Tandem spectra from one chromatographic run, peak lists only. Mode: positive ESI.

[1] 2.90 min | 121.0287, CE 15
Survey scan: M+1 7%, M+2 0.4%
117.435 : 26
121.028 : 100

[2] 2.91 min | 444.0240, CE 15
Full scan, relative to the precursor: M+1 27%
112.949 : 21
121.988 : 17
130.048 : 27
145.099 : 15
175.146 : 51
177.049 : 20
177.054 : 21
194.027 : 25
215.102 : 17
219.130 : 17
236.039 : 27
244.955 : 17
250.189 : 100
251.192 : 26
264.127 : 21
268.202 : 27
271.169 : 17
284.125 : 17
290.048 : 16
353.137 : 18
355.092 : 17
385.128 : 18

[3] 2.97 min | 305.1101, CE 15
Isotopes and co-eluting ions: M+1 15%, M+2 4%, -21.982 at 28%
115.053 : 43
118.042 : 53
129.997 : 36
135.013 : 63
151.051 : 79
153.017 : 39
153.979 : 47
163.008 : 31
166.083 : 37
167.950 : 31
178.124 : 47
180.071 : 83
201.077 : 49
206.063 : 53
219.045 : 36
226.089 : 36
245.053 : 31
258.111 : 34
260.083 : 53
280.126 : 37
289.085 : 54
305.109 : 100

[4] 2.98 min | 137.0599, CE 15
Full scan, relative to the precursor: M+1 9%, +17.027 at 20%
121.028 : 100

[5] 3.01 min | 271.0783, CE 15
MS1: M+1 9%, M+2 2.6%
114.129 : 42
124.085 : 53
130.086 : 44
151.930 : 93
155.205 : 45
157.017 : 64
158.883 : 50
160.076 : 64
161.969 : 42
166.092 : 60
166.163 : 64
167.888 : 49
179.033 : 85
180.042 : 48
187.028 : 74
207.980 : 48
213.107 : 59
222.081 : 49
242.294 : 44
244.289 : 48
255.904 : 60
271.079 : 100

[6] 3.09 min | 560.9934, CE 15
162.967 : 61
164.040 : 64
179.869 : 61
244.038 : 64
260.066 : 66
279.049 : 77
307.114 : 68
343.042 : 84
351.126 : 100
372.265 : 61
388.007 : 64
408.250 : 62
411.032 : 62
440.021 : 87
478.864 : 73
495.813 : 66
496.450 : 71
509.010 : 75
540.622 : 71
543.330 : 82
544.325 : 68
559.326 : 99

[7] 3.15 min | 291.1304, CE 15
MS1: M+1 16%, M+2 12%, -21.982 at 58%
110.096 : 31
110.977 : 71
119.084 : 32
128.060 : 32
128.851 : 36
134.919 : 38
147.102 : 65
154.192 : 44
158.131 : 29
163.975 : 38
168.068 : 93
174.139 : 37
182.076 : 80
185.059 : 34
185.068 : 100
186.077 : 38
186.083 : 31
193.018 : 38
228.762 : 38
262.873 : 35
263.870 : 31
275.839 : 49

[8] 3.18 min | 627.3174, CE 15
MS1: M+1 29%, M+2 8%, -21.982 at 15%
169.017 : 37
190.905 : 28
248.067 : 22
274.144 : 91
293.086 : 32
296.988 : 100
310.063 : 39
334.719 : 24
371.043 : 23
396.071 : 27
422.340 : 60
434.198 : 28
436.931 : 36
445.028 : 23
450.165 : 27
450.175 : 23
453.257 : 23
481.133 : 32
517.442 : 30
556.642 : 42
597.299 : 26
627.313 : 68

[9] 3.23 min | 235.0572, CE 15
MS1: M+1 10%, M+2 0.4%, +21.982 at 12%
103.055 : 43
118.065 : 35
120.079 : 87
120.083 : 36
132.907 : 48
133.906 : 37
141.009 : 37
145.100 : 31
149.908 : 100
150.092 : 38
156.027 : 38
161.097 : 41
166.092 : 31
170.852 : 44
172.087 : 28
175.114 : 30
178.217 : 34
184.833 : 32
191.210 : 33
195.926 : 28
209.795 : 40
225.944 : 35

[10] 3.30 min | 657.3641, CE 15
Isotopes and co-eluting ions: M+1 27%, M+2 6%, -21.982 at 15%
138.967 : 2
219.047 : 1
281.212 : 2
319.076 : 2
331.307 : 2
350.082 : 2
358.943 : 1
377.204 : 4
430.362 : 4
435.667 : 1
449.793 : 2
465.193 : 2
485.273 : 2
503.711 : 2
513.073 : 3
515.309 : 2
545.138 : 2
554.907 : 2
583.238 : 2
592.690 : 2
607.874 : 2
657.364 : 100

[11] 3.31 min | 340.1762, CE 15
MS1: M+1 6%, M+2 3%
106.980 : 43
116.063 : 57
135.995 : 53
136.000 : 52
138.078 : 41
138.102 : 70
153.023 : 61
157.179 : 41
167.118 : 43
174.000 : 39
192.870 : 59
193.099 : 65
209.944 : 48
223.916 : 41
224.111 : 61
251.116 : 100
272.192 : 43
285.062 : 48
295.196 : 76
299.160 : 61
301.108 : 50
323.293 : 52

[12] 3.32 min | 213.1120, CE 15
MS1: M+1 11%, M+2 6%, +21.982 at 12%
101.943 : 22
124.087 : 100
145.063 : 36
157.086 : 42
162.113 : 43
171.026 : 32
181.974 : 21
196.137 : 42

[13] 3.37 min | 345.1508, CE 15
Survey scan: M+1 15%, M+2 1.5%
105.069 : 26
122.974 : 15
127.100 : 20
136.016 : 22
139.992 : 32
167.085 : 20
169.051 : 21
171.020 : 16
177.090 : 31
179.021 : 23
182.882 : 16
187.047 : 19
209.929 : 20
221.047 : 25
234.078 : 45
235.832 : 31
262.071 : 17
275.129 : 21
285.007 : 16
287.010 : 16
325.691 : 22
345.152 : 100

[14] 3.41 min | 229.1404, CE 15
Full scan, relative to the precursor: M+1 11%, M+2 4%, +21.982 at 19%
109.067 : 29
112.979 : 50
117.068 : 47
118.005 : 27
121.067 : 24
128.058 : 44
130.067 : 100
133.062 : 32
142.011 : 62
148.938 : 41
167.973 : 33
172.068 : 36
175.077 : 29
182.145 : 33
188.987 : 23
194.976 : 33
196.038 : 26
202.132 : 29
206.767 : 53
218.068 : 55

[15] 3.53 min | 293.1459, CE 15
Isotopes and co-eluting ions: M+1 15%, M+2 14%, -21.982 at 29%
105.071 : 56
122.034 : 73
123.046 : 81
133.067 : 37
137.059 : 44
147.913 : 46
151.005 : 40
152.059 : 38
163.018 : 62
164.936 : 38
166.932 : 85
173.050 : 62
179.071 : 54
180.994 : 42
187.855 : 44
189.059 : 100
199.025 : 54
204.972 : 46
205.073 : 77
206.984 : 46
231.021 : 52
253.108 : 44

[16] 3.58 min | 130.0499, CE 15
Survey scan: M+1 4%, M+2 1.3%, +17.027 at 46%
128.063 : 100

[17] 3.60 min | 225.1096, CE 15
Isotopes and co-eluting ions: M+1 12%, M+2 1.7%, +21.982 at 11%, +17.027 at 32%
100.931 : 46
101.053 : 52
107.092 : 50
115.051 : 39
121.065 : 65
127.052 : 94
127.073 : 89
128.063 : 94
130.077 : 40
142.961 : 69
144.996 : 56
147.046 : 90
149.101 : 54
168.077 : 50
170.096 : 54
176.903 : 50
177.087 : 62
181.099 : 44
182.100 : 44
187.039 : 48
187.990 : 52
207.139 : 100

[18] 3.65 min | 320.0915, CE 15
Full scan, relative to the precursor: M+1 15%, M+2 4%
103.095 : 36
115.056 : 46
120.077 : 32
123.005 : 30
126.888 : 28
131.088 : 28
142.872 : 25
145.101 : 38
151.077 : 52
162.011 : 43
163.991 : 36
175.044 : 100
189.025 : 25
199.062 : 25
208.952 : 26
241.046 : 30
245.854 : 26
246.080 : 30
247.046 : 52
254.103 : 30
280.043 : 57
290.918 : 33

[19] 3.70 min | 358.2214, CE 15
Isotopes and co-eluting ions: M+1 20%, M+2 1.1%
105.071 : 100
119.087 : 60
133.101 : 91
143.085 : 53
143.088 : 41
151.111 : 85
170.981 : 50
179.106 : 70
183.098 : 84
240.873 : 43
243.114 : 64
250.096 : 59
254.149 : 51
268.136 : 40
298.822 : 48
309.676 : 52
320.122 : 48
321.994 : 53
323.220 : 55
335.056 : 72
358.216 : 88
358.225 : 95

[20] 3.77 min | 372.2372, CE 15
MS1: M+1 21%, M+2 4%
105.072 : 88
119.083 : 62
129.071 : 62
131.878 : 68
144.106 : 100
169.122 : 57
178.134 : 55
197.155 : 66
198.145 : 46
200.898 : 42
223.903 : 42
230.034 : 46
239.092 : 48
240.098 : 43
251.826 : 49
260.093 : 52
270.328 : 46
275.135 : 43
284.860 : 45
327.053 : 51
333.795 : 48
372.235 : 71

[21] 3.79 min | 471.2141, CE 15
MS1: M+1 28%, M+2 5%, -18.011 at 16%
111.961 : 25
122.025 : 20
151.109 : 20
175.020 : 20
177.057 : 18
177.063 : 19
182.098 : 19
244.043 : 22
259.127 : 17
261.897 : 20
295.188 : 93
295.815 : 25
296.191 : 39
297.165 : 100
297.172 : 50
298.044 : 19
298.170 : 27
299.083 : 34
314.952 : 34
393.743 : 22
398.195 : 47
471.210 : 19

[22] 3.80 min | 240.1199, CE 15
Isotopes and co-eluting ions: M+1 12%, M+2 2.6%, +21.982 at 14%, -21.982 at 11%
106.980 : 53
112.954 : 31
117.068 : 21
119.016 : 39
124.990 : 100
149.042 : 47
151.924 : 31
152.059 : 69
152.985 : 61
155.087 : 30
157.028 : 41
159.050 : 31
185.098 : 38
199.033 : 26
202.012 : 23
205.051 : 23
207.056 : 23
210.089 : 40
225.093 : 33
225.146 : 23
228.082 : 44
236.105 : 26

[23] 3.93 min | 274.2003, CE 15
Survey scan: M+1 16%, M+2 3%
105.069 : 37
120.973 : 24
125.025 : 42
129.057 : 48
130.065 : 56
130.909 : 37
132.903 : 79
132.908 : 26
133.900 : 27
133.910 : 52
138.972 : 25
147.009 : 33
151.924 : 76
153.017 : 100
168.924 : 38
172.860 : 39
180.076 : 32
189.094 : 33
193.054 : 34
197.096 : 29
201.163 : 31
232.996 : 42

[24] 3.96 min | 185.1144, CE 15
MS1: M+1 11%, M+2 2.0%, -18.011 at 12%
100.875 : 33
106.102 : 30
115.944 : 33
118.066 : 43
121.101 : 41
122.884 : 33
125.029 : 68
131.868 : 28
133.090 : 27
134.880 : 50
138.872 : 35
138.881 : 85
139.860 : 35
149.031 : 100
152.985 : 67
153.020 : 30
161.825 : 30
166.912 : 59
169.085 : 35
177.899 : 30
179.057 : 28

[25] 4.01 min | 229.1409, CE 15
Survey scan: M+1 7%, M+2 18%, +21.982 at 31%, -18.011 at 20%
123.076 : 43
130.899 : 40
130.905 : 65
146.026 : 54
150.914 : 60
154.073 : 46
161.094 : 63
162.974 : 74
171.115 : 57
187.107 : 43
190.937 : 100
197.842 : 51
229.140 : 100

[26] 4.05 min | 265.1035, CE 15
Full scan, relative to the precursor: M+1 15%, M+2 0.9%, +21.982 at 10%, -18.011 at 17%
105.069 : 49
117.073 : 33
132.905 : 100
134.918 : 42
135.046 : 82
147.908 : 51
149.058 : 70
150.920 : 56
153.915 : 37
181.100 : 40
183.094 : 33
189.088 : 56
192.918 : 33
205.126 : 40
208.103 : 40
220.072 : 37
223.008 : 80
223.069 : 42
231.134 : 45
247.118 : 33
250.063 : 49
253.066 : 51

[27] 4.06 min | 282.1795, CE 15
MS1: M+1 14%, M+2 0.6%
106.064 : 65
110.073 : 68
121.064 : 51
124.832 : 100
127.052 : 51
128.063 : 56
130.909 : 39
131.087 : 88
135.117 : 60
141.070 : 46
156.074 : 60
158.001 : 58
168.925 : 40
187.083 : 54
193.072 : 47
194.884 : 51
198.008 : 51
199.086 : 63
202.073 : 39
209.127 : 42
211.136 : 58
227.084 : 86

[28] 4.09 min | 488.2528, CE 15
129.101 : 24
189.059 : 30
200.155 : 25
221.134 : 32
235.794 : 22
246.129 : 32
310.187 : 24
313.162 : 100
352.717 : 25
356.873 : 23
361.114 : 42
367.992 : 23
369.970 : 34
379.445 : 24
395.297 : 29
420.179 : 31
426.857 : 29
435.426 : 23
447.192 : 33
465.922 : 32
472.917 : 25
478.837 : 30

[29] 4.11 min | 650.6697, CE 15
200.885 : 49
206.020 : 38
256.205 : 60
285.294 : 58
318.154 : 36
350.775 : 49
439.192 : 44
455.231 : 36
510.161 : 34
549.791 : 45
599.300 : 63
600.088 : 36
611.561 : 38
612.216 : 47
618.649 : 71
624.317 : 34
635.331 : 45
636.324 : 47
640.663 : 100
644.662 : 96
645.323 : 43
650.671 : 92

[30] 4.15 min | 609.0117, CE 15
133.059 : 49
156.988 : 39
227.055 : 36
234.994 : 39
245.112 : 39
247.066 : 34
256.142 : 39
305.107 : 47
317.990 : 56
378.100 : 63
415.674 : 46
417.226 : 100
421.116 : 42
448.544 : 51
459.656 : 34
468.012 : 58
494.969 : 34
496.263 : 71
506.858 : 37
538.208 : 44
545.337 : 42
581.490 : 44

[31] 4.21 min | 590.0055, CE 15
112.087 : 57
114.091 : 87
114.096 : 78
154.086 : 47
154.965 : 53
155.115 : 44
159.113 : 100
164.081 : 47
183.151 : 68
197.102 : 56
200.141 : 61
215.140 : 39
227.080 : 42
227.118 : 92
275.972 : 40
280.202 : 51
318.226 : 52
353.980 : 57
372.303 : 39
409.221 : 88
411.246 : 44
528.973 : 79

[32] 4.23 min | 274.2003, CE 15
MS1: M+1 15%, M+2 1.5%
113.963 : 49
118.920 : 61
123.091 : 57
132.059 : 73
133.913 : 54
144.822 : 56
146.170 : 93
172.939 : 100
174.179 : 84
181.087 : 56
182.827 : 61
197.087 : 53
198.914 : 53
199.040 : 67
199.869 : 66
204.852 : 50
212.837 : 79
219.868 : 61
228.029 : 77
239.749 : 67
241.011 : 56
274.201 : 80

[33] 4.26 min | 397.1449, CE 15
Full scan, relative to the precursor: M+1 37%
126.967 : 13
177.025 : 19
177.125 : 11
179.965 : 12
180.071 : 11
189.055 : 12
191.933 : 14
196.079 : 11
219.049 : 12
221.082 : 10
221.114 : 100
223.095 : 12
223.127 : 15
259.102 : 12
265.124 : 12
287.087 : 15
287.121 : 15
294.996 : 11
301.870 : 14
321.182 : 15
369.002 : 19
383.652 : 13

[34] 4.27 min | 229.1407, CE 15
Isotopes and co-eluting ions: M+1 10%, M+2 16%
105.073 : 31
119.033 : 100
121.089 : 41
124.007 : 45
128.065 : 46
130.015 : 35
130.063 : 29
131.066 : 82
132.901 : 41
133.976 : 31
134.892 : 33
144.013 : 61
144.083 : 75
150.913 : 63
158.106 : 69
159.100 : 63
165.011 : 41
172.026 : 33
172.077 : 75
176.061 : 41
184.990 : 40
187.146 : 31

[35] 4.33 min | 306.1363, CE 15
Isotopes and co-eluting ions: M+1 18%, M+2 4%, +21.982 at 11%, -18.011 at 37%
105.070 : 36
121.033 : 49
124.006 : 36
126.045 : 37
130.064 : 57
130.069 : 37
131.082 : 50
133.984 : 50
145.106 : 29
146.976 : 31
156.889 : 28
166.084 : 43
167.001 : 37
183.981 : 100
186.994 : 31
190.030 : 30
191.010 : 30
203.041 : 31
206.084 : 69
209.051 : 29
228.836 : 67
289.141 : 29

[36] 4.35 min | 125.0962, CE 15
109.027 : 100

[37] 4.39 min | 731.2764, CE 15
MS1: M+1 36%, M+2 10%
126.971 : 5
152.985 : 5
191.074 : 21
209.085 : 26
237.079 : 6
269.104 : 7
279.090 : 4
281.105 : 14
297.100 : 29
321.101 : 4
325.095 : 11
339.108 : 4
349.095 : 12
367.105 : 6
385.115 : 100
386.118 : 16
471.117 : 5
555.244 : 28
556.247 : 9
713.268 : 9
714.274 : 4
731.276 : 86

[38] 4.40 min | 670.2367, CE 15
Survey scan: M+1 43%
136.994 : 6
140.988 : 11
154.019 : 14
155.999 : 8
182.013 : 6
210.008 : 21
224.023 : 11
235.066 : 6
239.083 : 16
267.068 : 5
280.086 : 100
281.091 : 29
281.097 : 16
282.096 : 10
283.094 : 5
298.096 : 51
299.105 : 5
342.086 : 17
384.099 : 14
410.115 : 8
500.107 : 8
670.233 : 7

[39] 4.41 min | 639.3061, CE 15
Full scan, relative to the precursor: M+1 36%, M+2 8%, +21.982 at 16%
276.121 : 4
293.147 : 100
294.149 : 17
369.151 : 15

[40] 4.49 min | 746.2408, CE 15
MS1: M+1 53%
200.234 : 42
209.053 : 42
209.087 : 44
220.263 : 58
221.967 : 44
239.248 : 51
274.053 : 51
281.050 : 87
327.121 : 64
345.067 : 60
386.011 : 53
391.072 : 42
429.105 : 100
450.296 : 56
467.132 : 60
474.429 : 73
489.925 : 58
548.313 : 69
572.124 : 80
591.906 : 44
686.946 : 56
707.254 : 67

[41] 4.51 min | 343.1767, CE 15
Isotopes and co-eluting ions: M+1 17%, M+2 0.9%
120.078 : 9
123.027 : 12
124.060 : 9
135.065 : 13
138.073 : 13
139.081 : 8
141.093 : 8
144.084 : 15
148.100 : 12
170.188 : 8
193.080 : 8
223.069 : 9
235.759 : 8
261.131 : 9
262.112 : 10
286.861 : 9
303.788 : 11
310.919 : 8
314.291 : 17
334.668 : 10
334.758 : 11
343.177 : 100

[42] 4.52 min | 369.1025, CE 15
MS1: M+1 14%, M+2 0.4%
107.071 : 13
108.945 : 24
113.009 : 24
121.084 : 15
123.100 : 14
166.983 : 14
175.089 : 16
184.027 : 15
193.094 : 28
193.103 : 26
195.110 : 18
199.000 : 25
212.037 : 17
221.944 : 15
246.981 : 28
262.089 : 14
267.104 : 15
270.735 : 14
285.061 : 21
288.814 : 15
367.151 : 19
369.099 : 100

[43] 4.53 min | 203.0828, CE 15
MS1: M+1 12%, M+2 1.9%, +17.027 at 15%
103.043 : 69
117.054 : 52
144.088 : 90
146.087 : 52
158.041 : 100
171.057 : 76
195.966 : 52

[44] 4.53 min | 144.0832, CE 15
101.997 : 18
103.040 : 44
117.044 : 37
144.084 : 100

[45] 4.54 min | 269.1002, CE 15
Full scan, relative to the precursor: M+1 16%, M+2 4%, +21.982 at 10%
119.071 : 39
120.953 : 43
121.088 : 37
130.986 : 78
144.050 : 49
147.058 : 100
147.067 : 39
148.903 : 53
149.886 : 100
151.972 : 61
173.152 : 51
178.052 : 51
183.090 : 43
185.043 : 96
189.848 : 37
191.008 : 39
197.080 : 53
197.992 : 63
201.104 : 55
209.910 : 45
225.130 : 45
253.158 : 69

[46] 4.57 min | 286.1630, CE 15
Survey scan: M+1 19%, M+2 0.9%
113.892 : 23
132.886 : 47
149.888 : 31
157.032 : 57
162.986 : 33
172.090 : 24
174.074 : 36
176.985 : 29
177.913 : 75
189.049 : 35
211.121 : 35
215.003 : 39
215.064 : 31
221.970 : 28
227.102 : 67
242.166 : 46
248.100 : 35
249.015 : 36
256.025 : 42
271.052 : 29
278.893 : 34
286.162 : 100

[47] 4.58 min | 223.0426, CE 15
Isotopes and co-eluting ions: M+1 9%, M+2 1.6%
105.057 : 90
105.992 : 62
110.961 : 56
115.040 : 67
131.066 : 59
134.088 : 49
135.084 : 67
135.097 : 49
144.988 : 67
146.058 : 92
148.055 : 72
149.076 : 54
151.057 : 49
160.021 : 95
161.075 : 49
165.049 : 62
165.101 : 64
167.892 : 54
168.059 : 100
172.068 : 97
195.073 : 79
210.103 : 69

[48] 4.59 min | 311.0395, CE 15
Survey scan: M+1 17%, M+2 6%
107.071 : 48
108.031 : 21
113.044 : 25
127.033 : 14
131.066 : 18
135.065 : 22
145.042 : 16
154.040 : 26
155.988 : 14
156.056 : 100
158.050 : 32
173.036 : 47
175.126 : 16
192.880 : 20
202.107 : 25
209.845 : 17
217.055 : 15
217.997 : 15
224.004 : 16
245.068 : 25
250.868 : 21
311.044 : 27

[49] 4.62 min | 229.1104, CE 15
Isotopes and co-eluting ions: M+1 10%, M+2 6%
105.010 : 49
105.054 : 81
117.023 : 38
118.903 : 63
134.970 : 44
139.001 : 49
144.951 : 44
146.965 : 56
150.890 : 54
155.999 : 59
157.041 : 54
157.074 : 51
158.061 : 63
159.052 : 63
169.073 : 59
174.096 : 100
174.101 : 49
174.953 : 51
183.088 : 46
186.091 : 59
186.990 : 85
187.117 : 93

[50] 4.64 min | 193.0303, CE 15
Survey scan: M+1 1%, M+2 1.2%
108.033 : 35
112.139 : 42
121.010 : 61
126.852 : 100
126.917 : 37
129.978 : 38
132.088 : 29
134.016 : 35
137.926 : 35
138.045 : 28
138.078 : 29
144.977 : 42
146.108 : 30
147.825 : 37
150.995 : 28
151.848 : 27
154.981 : 46
165.117 : 75
169.074 : 38
170.896 : 44
173.116 : 28
181.125 : 29

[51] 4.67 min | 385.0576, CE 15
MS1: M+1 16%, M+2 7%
105.047 : 46
113.964 : 58
114.047 : 43
133.063 : 50
133.081 : 48
137.077 : 42
140.002 : 36
140.965 : 64
145.054 : 54
165.980 : 46
173.105 : 70
183.089 : 40
189.100 : 48
191.953 : 36
192.113 : 48
219.023 : 36
291.167 : 48
297.049 : 58
307.012 : 36
309.055 : 100
311.970 : 58
378.691 : 42

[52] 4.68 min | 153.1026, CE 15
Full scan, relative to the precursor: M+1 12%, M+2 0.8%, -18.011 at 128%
107.070 : 100
141.047 : 42
142.054 : 31

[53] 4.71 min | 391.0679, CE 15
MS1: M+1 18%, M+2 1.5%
122.040 : 20
148.997 : 100
149.998 : 40
157.968 : 23
161.961 : 29
170.072 : 32
197.049 : 39
209.893 : 28
215.064 : 26
216.071 : 20
218.787 : 22
237.014 : 30
243.809 : 33
252.006 : 20
259.929 : 26
260.769 : 25
262.023 : 25
308.074 : 42
329.779 : 21
350.902 : 41
351.222 : 25
373.064 : 39

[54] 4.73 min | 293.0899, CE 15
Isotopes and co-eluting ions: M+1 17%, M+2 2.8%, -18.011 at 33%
111.093 : 59
118.054 : 44
128.026 : 39
133.914 : 54
143.058 : 95
146.072 : 41
148.895 : 100
148.982 : 39
150.925 : 56
152.038 : 66
161.068 : 63
179.886 : 41
197.915 : 41
200.075 : 46
202.085 : 39
202.100 : 78
202.927 : 56
209.998 : 51
236.794 : 46
237.996 : 39
264.757 : 44
291.068 : 46

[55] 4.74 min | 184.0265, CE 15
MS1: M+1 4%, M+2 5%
100.940 : 100
128.038 : 43
152.994 : 43

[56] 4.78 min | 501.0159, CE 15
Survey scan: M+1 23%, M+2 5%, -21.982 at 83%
126.972 : 6
163.000 : 4
178.046 : 4
191.951 : 4
199.021 : 29
222.999 : 4
231.118 : 6
251.157 : 4
295.073 : 5
312.094 : 5
318.904 : 6
325.066 : 100
326.073 : 13
326.152 : 4
351.025 : 8
362.935 : 8
364.054 : 6
364.135 : 5
386.156 : 6
453.324 : 4
466.887 : 4
484.094 : 4

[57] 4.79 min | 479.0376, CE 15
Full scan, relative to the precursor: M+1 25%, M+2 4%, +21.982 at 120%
117.033 : 7
145.027 : 10
149.058 : 4
153.018 : 54
154.023 : 5
177.054 : 37
178.057 : 4
179.034 : 10
303.086 : 100
304.088 : 14

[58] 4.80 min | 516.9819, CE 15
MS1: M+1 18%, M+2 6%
128.995 : 38
183.975 : 44
229.076 : 50
238.062 : 50
266.994 : 40
283.006 : 64
283.996 : 48
285.021 : 82
315.070 : 42
323.151 : 38
324.798 : 100
328.758 : 40
338.042 : 60
349.024 : 52
354.041 : 38
378.758 : 40
389.073 : 38
403.947 : 44
449.054 : 40
474.020 : 60
499.247 : 60
500.048 : 60

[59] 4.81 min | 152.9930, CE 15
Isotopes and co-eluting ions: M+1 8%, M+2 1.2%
108.043 : 31
113.964 : 100
114.961 : 47
115.965 : 42
127.052 : 42
128.064 : 40
141.065 : 89

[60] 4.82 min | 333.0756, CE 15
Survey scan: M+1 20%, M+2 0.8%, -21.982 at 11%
102.970 : 54
104.958 : 68
120.974 : 54
121.064 : 51
142.988 : 51
153.056 : 77
153.066 : 66
172.118 : 66
173.063 : 100
175.113 : 97
190.098 : 51
206.919 : 51
207.781 : 100
212.867 : 63
215.904 : 54
234.971 : 54
252.062 : 57
267.849 : 57
275.088 : 74
293.101 : 66
296.150 : 57
316.098 : 54

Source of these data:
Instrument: Waters SYNAPT G2-S
